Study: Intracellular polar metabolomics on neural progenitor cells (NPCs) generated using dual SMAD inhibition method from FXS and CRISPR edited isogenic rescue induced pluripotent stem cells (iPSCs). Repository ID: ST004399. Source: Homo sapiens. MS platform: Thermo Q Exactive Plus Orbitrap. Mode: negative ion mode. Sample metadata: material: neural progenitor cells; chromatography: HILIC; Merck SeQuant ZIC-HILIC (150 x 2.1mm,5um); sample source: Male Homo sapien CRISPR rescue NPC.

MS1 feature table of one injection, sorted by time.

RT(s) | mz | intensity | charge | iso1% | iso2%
630 | 454.813 | 1.0e5 | - | - | -
630 | 296.870 | 5.2e5 | - | - | -
630 | 436.103 | 1.5e5 | 1 | 17 | -
631 | 338.067 | 1.8e5 | - | - | -
631 | 535.085 | 1.7e5 | 2 | 43 | -
631 | 434.814 | 1.1e5 | - | - | -
631 | 390.869 | 9.5e4 | - | - | -
631 | 436.802 | 8.4e4 | - | - | -
632 | 392.858 | 1.9e5 | - | - | -
633 | 121.040 | 7.9e5 | - | - | -
633 | 252.924 | 7.6e5 | - | - | -
633 | 363.051 | 7.4e5 | 1 | 14 | -
633 | 374.847 | 4.8e5 | 1 | 17 | -
633 | 152.045 | 1.7e5 | - | - | -
633 | 255.913 | 1.7e5 | - | - | -
633 | 178.061 | 1.7e5 | - | - | -
633 | 166.061 | 1.4e5 | - | - | -
633 | 316.877 | 1.3e5 | - | - | -
633 | 474.813 | 1.3e5 | - | - | -
633 | 161.082 | 1.2e5 | - | - | -
633 | 211.073 | 1.2e5 | - | - | -
633 | 200.093 | 1.1e5 | - | - | -
633 | 135.067 | 1.0e5 | - | - | -
633 | 146.054 | 9.8e4 | - | - | -
633 | 132.019 | 9.6e4 | - | - | -
633 | 142.040 | 9.2e4 | - | - | -
633 | 409.146 | 8.6e4 | - | - | -
633 | 176.082 | 8.2e4 | - | - | -
633 | 165.018 | 7.9e4 | - | - | -
634 | 152.001 | 5.1e5 | - | - | -
634 | 315.879 | 2.0e5 | - | - | -
634 | 135.970 | 1.3e5 | - | - | -
634 | 332.891 | 1.1e5 | - | - | -
634 | 237.902 | 9.8e4 | - | - | -
634 | 100.984 | 9.2e4 | - | - | -
634 | 278.982 | 7.9e4 | - | - | -
634 | 314.905 | 1.3e5 | - | - | -
634 | 372.858 | 9.0e4 | - | - | -
636 | 330.902 | 2.5e5 | - | - | -
636 | 259.013 | 2.5e5 | 1 | 13 | -
636 | 175.946 | 1.3e5 | - | - | -
636 | 96.972 | 1.3e5 | - | - | -
636 | 205.035 | 1.1e5 | - | - | -
636 | 253.924 | 1.0e5 | - | - | -
636 | 332.969 | 5.2e5 | 1 | 7 | -
636 | 410.946 | 1.1e5 | 1 | 13 | -
636 | 313.004 | 7.5e4 | - | - | -
637 | 209.030 | 7.1e5 | - | - | -
637 | 236.023 | 5.9e5 | 1 | 10 | 4
637 | 312.891 | 5.1e5 | - | - | -
637 | 96.976 | 4.2e5 | - | - | -
637 | 352.968 | 2.0e5 | - | - | -
637 | 294.880 | 1.6e5 | - | - | -
637 | 256.910 | 1.1e5 | - | - | -
637 | 110.974 | 1.0e5 | - | - | -
637 | 176.943 | 9.4e4 | - | - | -
639 | 384.886 | 2.9e5 | 1 | 11 | -
639 | 216.928 | 1.8e5 | - | - | -
639 | 218.012 | 1.7e5 | - | - | -
639 | 297.153 | 1.7e5 | - | - | -
639 | 422.974 | 1.3e5 | - | - | -
639 | 194.905 | 1.3e5 | - | - | -
639 | 264.952 | 1.1e5 | - | - | -
639 | 256.995 | 9.8e4 | - | - | -
639 | 235.913 | 9.6e4 | - | - | -
639 | 313.891 | 7.5e4 | - | - | -
639 | 400.907 | 9.3e4 | - | - | -
639 | 394.924 | 8.3e4 | - | - | -
640 | 322.930 | 4.9e5 | - | - | -
640 | 156.935 | 4.3e5 | - | - | -
640 | 334.958 | 3.2e5 | 1 | 5 | -
640 | 167.978 | 1.6e5 | - | - | -
640 | 150.041 | 8.5e4 | - | - | -
640 | 493.167 | 8.3e4 | 1 | 27 | -
640 | 288.898 | 1.0e5 | - | - | -
640 | 479.151 | 7.7e4 | 1 | 22 | -
641 | 324.919 | 4.7e5 | - | - | -
641 | 288.950 | 1.5e5 | - | - | -
641 | 186.964 | 1.3e5 | - | - | -
641 | 175.024 | 9.3e4 | - | - | -
643 | 121.040 | 8.4e5 | 1 | 7 | -
643 | 108.019 | 6.0e5 | - | - | -
643 | 135.030 | 2.2e5 | - | - | -
643 | 275.089 | 1.8e5 | 1 | 7 | -
643 | 134.071 | 1.7e5 | - | - | -
643 | 96.972 | 1.2e5 | - | - | -
643 | 212.094 | 1.1e5 | - | - | -
643 | 98.035 | 1.0e5 | - | - | -
643 | 191.057 | 1.0e5 | - | - | -
643 | 162.078 | 1.0e5 | - | - | -
643 | 168.990 | 9.7e4 | - | - | -
643 | 205.072 | 8.9e4 | - | - | -
643 | 588.076 | 7.2e5 | 1 | 19 | 5
643 | 228.921 | 5.4e5 | - | - | -
643 | 246.062 | 4.6e5 | - | - | -
643 | 228.051 | 2.3e5 | 1 | 8 | -
644 | 203.093 | 9.1e4 | - | - | -
646 | 95.979 | 6.4e5 | - | - | -
646 | 154.050 | 8.7e4 | - | - | -
646 | 243.018 | 2.3e5 | - | - | -
